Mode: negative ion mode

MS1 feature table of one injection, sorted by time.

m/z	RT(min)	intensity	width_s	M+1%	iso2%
247.936	0.15	1.9e1	12	-	-
146.940	0.17	9.1e0	8	-	-
393.841	0.19	6.9e0	10	-	-
448.690	0.19	5.1e0	7	-	-
306.777	0.20	1.5e1	6	-	-
253.844	0.20	3.0e0	5	-	-
299.776	0.22	1.1e1	8	-	-
237.866	0.24	8.6e0	7	-	-
187.895	0.24	7.1e0	10	-	-
298.791	0.25	1.1e1	7	-	-
564.695	0.27	6.7e0	6	-	-
103.923	0.29	8.1e0	7	-	-
184.889	0.29	8.0e0	14	-	-
308.871	0.29	6.1e0	7	-	-
215.823	0.31	7.1e0	9	-	-
186.883	0.31	4.1e0	7	-	-
274.793	0.31	3.0e0	10	-	-
401.800	0.32	1.0e1	8	-	-
677.618	0.34	7.1e0	5	-	-
101.965	0.34	4.1e0	5	-	-
142.898	0.36	1.0e1	8	-	-
645.613	0.36	4.1e0	9	-	-
394.824	0.37	1.3e1	13	-	-
163.889	0.37	5.1e0	6	-	-
216.827	0.39	1.0e1	16	-	-
218.828	0.39	9.1e0	9	-	-
323.778	0.39	3.0e0	9	-	-
103.919	0.41	7.1e0	8	-	-
144.896	0.46	2.1e1	13	-	-
237.815	0.46	3.0e0	6	-	-
220.830	0.48	1.4e1	17	-	-
148.901	0.49	1.3e1	12	-	-
435.685	0.49	4.8e0	7	-	-
725.510	0.51	5.1e0	8	-	-
254.781	0.51	3.0e0	10	-	-
308.785	0.53	2.2e1	8	-	-
302.784	0.53	1.9e1	7	-	-
247.932	0.53	1.8e1	7	-	-
137.009	0.53	1.5e1	9	-	-
102.941	0.53	1.3e1	15	-	-
301.778	0.53	1.1e1	12	-	-
396.826	0.53	9.1e0	14	-	-
407.718	0.53	6.1e0	12	-	-
358.707	0.54	5.8e0	10	-	-
212.825	0.56	4.1e0	14	-	-
115.920	0.56	3.0e0	10	-	-
360.716	0.58	7.1e0	6	-	-
388.794	0.58	7.1e0	8	-	-
202.891	0.58	6.3e0	9	-	-
116.928	0.60	9.1e0	8	-	-
102.952	0.60	6.7e0	6	-	-
304.785	0.61	2.2e1	6	-	-
146.896	0.61	2.1e1	10	-	-
143.897	0.63	1.7e1	12	-	-
140.900	0.63	1.6e1	34	-	-
340.856	0.63	6.5e0	6	-	-
300.784	0.65	1.7e1	7	-	-
256.891	1.02	1.7e1	12	-	-
143.899	1.04	2.0e1	17	-	-
116.006	1.04	1.9e1	11	-	-
449.912	1.05	8.5e0	10	-	-
488.814	1.07	2.3e1	8	-	-
101.966	1.07	1.1e1	7	-	-
144.893	1.09	2.2e1	27	-	-
134.017	1.09	1.9e1	5	-	-
487.812	1.09	1.7e1	9	-	-
185.963	1.09	1.6e1	9	-	-
276.897	1.09	1.5e1	5	-	-
393.902	1.11	1.7e1	7	-	-
626.970	1.12	2.2e1	9	-	-
301.947	1.12	2.1e1	9	-	-
452.833	1.12	2.1e1	9	-	-
449.830	1.12	1.9e1	8	-	-
454.822	1.12	1.3e1	7	-	-
326.934	1.12	1.2e1	9	-	-
398.778	1.14	2.2e1	6	-	-
332.814	1.16	2.0e1	7	-	-
618.963	1.16	1.8e1	4	56	-
145.899	1.16	1.3e1	6	-	-
629.966	1.17	1.9e1	9	-	-
137.006	1.19	1.4e1	20	-	-
142.895	1.19	1.3e1	8	-	-
112.987	1.21	1.6e1	7	-	-
142.996	1.21	1.6e1	24	-	-
116.961	1.21	1.4e1	7	-	-
148.900	1.21	1.1e1	7	-	-
557.925	1.22	1.7e1	5	-	-
111.009	1.29	9.1e0	5	-	-
929.987	1.38	2.2e1	4	-	-
374.043	1.38	1.9e1	5	-	-
137.011	1.38	1.3e1	10	-	-
148.897	1.38	1.0e1	7	-	-
247.937	1.41	1.7e1	12	-	-
302.786	1.41	1.6e1	7	-	-
304.783	1.43	2.1e1	13	-	-
494.960	1.45	1.3e1	10	-	-
402.943	1.46	1.6e1	8	-	-
1021.986	1.48	2.1e1	4	-	-
661.898	1.48	1.9e1	6	-	-
499.972	1.48	1.9e1	8	-	-
1076.921	1.50	2.0e1	6	-	-
267.924	1.60	1.5e1	6	-	-
304.789	1.62	2.1e1	7	-	-
306.778	1.65	1.8e1	6	-	-
720.762	1.65	1.3e1	7	-	-
116.930	1.65	1.2e1	7	-	-
244.940	1.67	2.1e1	6	-	-
316.813	1.67	1.8e1	8	-	-
146.898	1.72	2.2e1	23	-	-
303.786	1.73	1.2e1	15	-	-
362.044	1.79	2.0e1	5	-	-
143.899	1.79	1.6e1	12	-	-
247.938	1.85	2.2e1	37	-	-
178.842	1.85	2.0e1	5	-	-
459.904	1.85	1.0e1	5	-	-
137.004	1.90	1.3e1	10	-	-
142.894	1.92	1.1e1	6	-	-
772.064	1.94	2.0e1	4	-	-
675.035	1.94	8.7e0	6	-	-
578.936	1.97	2.2e1	4	-	-
455.047	1.97	1.9e1	4	-	-
116.962	1.99	8.1e0	11	-	-
188.885	2.09	8.7e0	15	-	-
190.888	2.11	8.1e0	7	-	-
184.888	2.14	6.1e0	6	-	-
144.895	2.16	1.8e1	8	-	-
145.898	2.18	2.0e1	4	-	-
303.785	2.18	1.7e1	7	-	-
218.822	2.18	8.1e0	8	-	-
219.824	2.19	6.1e0	10	-	-
222.822	2.19	4.9e0	6	-	-
392.816	2.21	9.1e0	9	-	-
667.068	2.21	5.1e0	9	-	-
166.892	2.23	6.1e0	8	-	-
142.892	2.24	1.2e1	8	-	-
270.863	2.24	8.9e0	10	-	-
306.780	2.26	1.9e1	10	-	-
116.925	2.28	9.1e0	17	-	-
246.852	2.30	1.2e1	9	-	-
301.788	2.31	1.3e1	9	-	-
146.939	2.31	7.1e0	8	-	-
142.897	2.33	1.5e1	4	-	-
362.704	2.33	7.1e0	7	-	-
188.886	2.40	8.1e0	7	-	-
102.948	2.41	9.3e0	6	-	-
304.790	2.45	2.1e1	10	-	-
140.901	2.45	1.7e1	11	-	-
143.897	2.47	2.0e1	42	-	-
182.859	2.52	6.1e0	15	-	-
148.899	2.53	1.3e1	13	-	-
308.784	2.53	1.1e1	6	-	-
187.886	2.53	7.1e0	19	-	-
438.031	2.55	1.0e1	14	-	-
270.861	2.55	9.1e0	15	-	-
692.910	2.55	7.2e0	8	-	-
166.893	2.57	9.1e0	7	-	-
452.762	2.64	7.1e0	10	-	-
240.853	2.65	1.4e1	8	-	-
304.786	2.69	1.6e1	11	-	-
145.896	2.69	1.3e1	13	-	-
166.890	2.69	8.1e0	7	-	-
140.897	2.70	1.5e1	5	-	-
146.900	2.74	2.3e1	11	-	-
137.007	2.75	1.3e1	6	-	-
190.886	2.75	9.1e0	11	-	-
148.898	2.75	6.1e0	7	-	-
214.827	2.75	5.1e0	8	-	-
116.961	2.82	6.1e0	13	-	-
240.866	2.84	1.1e1	7	-	-
143.900	2.87	1.5e1	18	-	-
496.719	2.89	7.1e0	8	-	-
142.894	2.91	1.5e1	14	-	-
611.144	2.91	1.0e1	6	-	-
163.883	2.92	9.1e0	6	-	-
392.822	2.92	9.1e0	11	-	-
306.785	2.94	1.8e1	8	-	-
188.891	2.94	7.1e0	10	-	-
308.780	2.98	1.3e1	10	-	-
116.924	2.98	7.1e0	10	-	-
247.938	2.99	1.7e1	10	-	-
143.895	2.99	1.3e1	9	-	-
148.900	2.99	1.0e1	9	-	-
307.779	3.03	1.3e1	8	-	-
611.128	3.03	1.1e1	14	-	-
163.889	3.03	5.1e0	7	-	-
137.007	3.04	1.5e1	12	-	-
270.859	3.04	8.1e0	7	-	-
140.897	3.08	1.1e1	4	-	-
246.856	3.09	1.2e1	8	-	-
303.780	3.09	1.1e1	8	-	-
310.788	3.09	9.5e0	9	-	-
145.899	3.11	1.1e1	16	-	-
301.784	3.15	8.1e0	5	-	-
240.864	3.16	1.7e1	6	-	-
242.864	3.16	1.4e1	7	-	-
143.900	3.18	1.7e1	10	-	-
247.942	3.20	1.3e1	5	-	-
1046.226	3.20	1.2e1	7	-	-
192.891	3.23	7.1e0	6	-	-
184.885	3.23	6.1e0	6	-	-
302.784	3.26	2.0e1	20	-	-
140.901	3.28	1.7e1	6	-	-
148.901	3.28	1.0e1	8	-	-
304.791	3.38	1.4e1	10	-	-
247.939	3.43	1.6e1	15	-	-
148.902	3.47	1.7e1	7	-	-
137.006	3.50	1.2e1	9	-	-
785.167	3.54	1.6e1	6	-	-
143.897	3.55	1.5e1	27	-	-
910.088	3.74	1.5e1	6	-	-
246.936	3.79	2.2e1	8	-	-
144.892	3.81	1.7e1	7	-	-
308.780	3.84	9.1e0	6	-	-
146.896	3.88	2.0e1	9	-	-
145.898	3.89	1.7e1	5	-	-
875.910	3.98	1.3e1	7	-	-
137.007	4.01	1.6e1	13	-	-
879.082	4.05	1.3e1	6	-	-
835.073	4.17	1.9e1	5	-	-
843.140	4.17	9.7e0	5	-	-
148.901	4.18	1.2e1	6	-	-
304.784	4.39	1.2e1	6	-	-
250.942	4.42	2.0e1	12	-	-
242.860	4.44	1.2e1	8	-	-
244.860	4.45	1.1e1	9	-	-
142.892	4.49	1.7e1	8	-	-
137.004	4.49	9.1e0	5	-	-
674.071	4.61	2.0e1	5	-	-
115.921	4.71	9.1e0	8	-	-
146.897	4.73	2.1e1	16	-	-
243.857	4.80	8.3e0	15	-	-
142.897	4.81	1.6e1	16	-	-
145.901	4.81	8.1e0	7	-	-
163.887	4.83	9.1e0	8	-	-
190.887	4.86	1.9e1	8	-	-
200.895	4.88	7.1e0	10	-	-
723.178	4.90	1.3e1	7	-	-
145.898	4.97	1.1e1	7	-	-
308.782	5.00	1.2e1	12	-	-
250.938	5.02	2.1e1	13	-	-
137.009	5.02	1.5e1	22	-	-
248.938	5.03	2.3e1	13	-	-
145.902	5.03	1.1e1	12	-	-
148.899	5.05	1.7e1	21	-	-
882.322	5.10	1.9e1	7	-	-
144.897	5.10	1.8e1	18	-	-
176.844	5.10	1.4e1	9	-	-
246.934	5.14	1.9e1	4	-	-
140.900	5.15	1.7e1	12	-	-
115.920	5.19	1.8e1	14	-	-
401.804	5.19	1.1e1	10	-	-
577.158	5.20	2.2e1	9	-	-
247.940	5.22	1.1e1	8	-	-
242.866	5.22	1.1e1	9	-	-
310.784	5.22	8.1e0	6	-	-
218.823	5.24	6.1e0	10	-	-
189.886	5.24	6.1e0	8	-	-
308.778	5.25	1.2e1	6	-	-
216.828	5.25	1.1e1	7	-	-
103.922	5.25	7.1e0	13	-	-
946.250	5.27	2.0e1	5	-	-
607.156	5.27	9.1e0	6	-	-
148.904	5.29	1.3e1	10	-	-
144.892	5.32	2.0e1	13	-	-
401.791	5.32	6.1e0	9	-	-
136.890	5.32	5.7e0	10	-	-
247.937	5.34	9.1e0	9	-	-
594.166	5.36	6.1e0	9	-	-
179.108	5.37	1.9e1	12	-	-
117.927	5.37	5.1e0	8	-	-
298.792	5.39	6.1e0	8	-	-
220.828	5.41	7.4e0	6	-	-
148.898	5.44	1.5e1	7	-	-
144.896	5.46	2.2e1	14	-	-
100.933	5.46	9.1e0	10	-	-
532.738	5.46	5.3e0	7	-	-
308.780	5.48	1.4e1	11	-	-
489.267	5.48	7.1e0	10	-	-
103.922	5.49	6.1e0	7	-	-
791.290	5.49	5.1e0	10	-	-
238.871	5.51	5.1e0	7	-	-
246.935	5.53	1.8e1	18	-	-
115.921	5.53	1.2e1	21	-	-
270.865	5.53	7.1e0	9	-	-
248.940	5.54	2.2e1	14	-	-
148.901	5.54	1.9e1	7	-	-
142.891	5.54	1.5e1	24	-	-
137.010	5.56	1.3e1	6	-	-
187.888	5.56	1.1e1	9	-	-
244.856	5.58	1.0e1	12	-	-
849.157	5.59	1.0e1	8	-	-
102.935	5.59	7.4e0	12	-	-
306.782	5.61	1.8e1	8	-	-
102.953	5.66	1.6e1	8	-	-
148.904	5.68	1.1e1	9	-	-
176.849	5.71	1.3e1	10	-	-
649.245	5.71	8.1e0	7	-	-
623.154	5.73	2.3e1	7	-	-
137.007	5.73	1.1e1	6	-	-
809.329	5.75	1.6e1	6	-	-
180.848	5.75	1.5e1	15	-	-
145.896	5.75	1.4e1	28	-	-
190.886	5.76	1.2e1	20	-	-
306.780	5.78	1.7e1	9	-	-
299.788	5.78	6.1e0	6	-	-
725.347	5.80	1.4e1	14	-	-
718.267	5.80	1.3e1	8	-	-
100.934	5.80	9.1e0	18	-	-
779.271	5.80	6.1e0	9	-	-
302.777	5.82	1.3e1	14	-	-
736.545	5.83	9.1e0	6	-	-
860.178	5.85	2.0e1	8	-	-
140.901	5.85	1.1e1	5	-	-
246.858	5.87	1.0e1	7	-	-
244.862	5.88	7.8e0	7	-	-
238.872	5.90	7.1e0	6	-	-
401.802	5.90	7.1e0	20	-	-
250.943	5.92	1.4e1	10	-	-
877.181	5.93	1.5e1	8	-	-
200.892	5.93	1.0e1	8	-	-
798.218	5.95	2.0e1	8	-	-
765.291	5.95	1.3e1	10	-	-
137.010	5.97	1.3e1	6	-	-
145.902	5.99	9.1e0	12	-	-
539.069	6.00	1.9e1	7	-	-
270.864	6.05	8.9e0	11	-	-
102.948	6.07	1.1e1	17	-	-
217.827	6.07	8.1e0	6	-	-
248.938	6.09	1.8e1	22	-	-
246.853	6.09	1.4e1	10	-	-
163.892	6.09	7.1e0	14	-	-
178.843	6.12	1.9e1	18	-	-
617.250	6.14	8.1e0	10	-	-
184.890	6.14	8.1e0	12	-	-
525.181	6.14	7.1e0	6	-	-
115.919	6.17	1.7e1	32	-	-
102.953	6.19	1.3e1	10	-	-
365.741	6.19	5.1e0	7	-	-
577.175	6.21	1.2e1	6	-	-
145.894	6.21	1.1e1	11	-	-
143.898	6.22	1.8e1	64	-	-
705.288	6.24	5.1e0	8	-	-
431.090	6.26	1.1e1	7	-	-
115.921	6.27	1.6e1	10	-	-
270.858	6.27	9.9e0	6	-	-
245.813	6.27	6.1e0	5	-	-
840.160	6.27	3.0e0	6	-	-
178.846	6.29	1.9e1	11	-	-
184.887	6.29	1.2e1	13	-	-
429.800	6.29	7.1e0	5	-	-
555.117	6.29	5.1e0	10	-	-
765.287	6.29	4.1e0	7	-	-
535.681	6.29	3.0e0	9	-	-
451.666	6.29	3.0e0	9	-	-
304.782	6.31	1.7e1	12	-	-
740.205	6.33	1.4e1	9	-	-
643.112	6.34	1.1e1	5	-	-
148.897	6.34	1.1e1	7	-	-
300.858	6.34	4.1e0	7	-	-
142.894	6.36	2.1e1	8	-	-
250.945	6.36	1.5e1	22	-	-
136.892	6.36	9.1e0	7	-	-
300.794	6.36	9.1e0	6	-	-
103.919	6.36	8.1e0	14	-	-
527.704	6.36	4.1e0	10	-	-
621.263	6.38	1.1e1	8	-	-
143.899	6.39	2.0e1	6	-	-
244.854	6.39	9.3e0	7	-	-
307.783	6.39	8.1e0	8	-	-
100.933	6.41	1.5e1	24	-	-
102.947	6.41	8.2e0	9	-	-
248.866	6.41	7.3e0	9	-	-
645.249	6.43	1.0e1	10	-	-
805.342	6.43	1.0e1	7	-	-
262.820	6.43	7.5e0	15	-	-
103.922	6.43	6.4e0	22	-	-
805.171	6.43	6.1e0	9	-	-
214.825	6.43	5.1e0	10	-	-
190.885	6.44	8.9e0	4	-	-
187.891	6.44	5.1e0	10	-	-
117.931	6.46	7.1e0	17	-	-
248.938	6.48	1.7e1	8	-	-
577.157	6.48	1.4e1	11	-	-
301.204	6.50	7.8e0	7	-	-
260.816	6.50	6.1e0	10	-	-
753.536	6.50	3.0e0	8	-	-
142.901	6.51	1.3e1	11	-	-
148.901	6.51	1.2e1	18	-	-
102.933	6.51	1.1e1	10	-	-
240.858	6.51	8.7e0	14	-	-
188.890	6.51	3.0e0	6	-	-
603.105	6.53	1.1e1	11	-	-
732.279	6.53	8.1e0	13	-	-
118.927	6.53	6.1e0	11	-	-
192.887	6.53	5.1e0	5	-	-
190.888	6.55	1.2e1	6	-	-
401.795	6.55	9.1e0	7	-	-
101.967	6.55	8.1e0	12	-	-
659.263	6.56	1.7e1	9	-	-
675.270	6.56	1.4e1	7	-	-
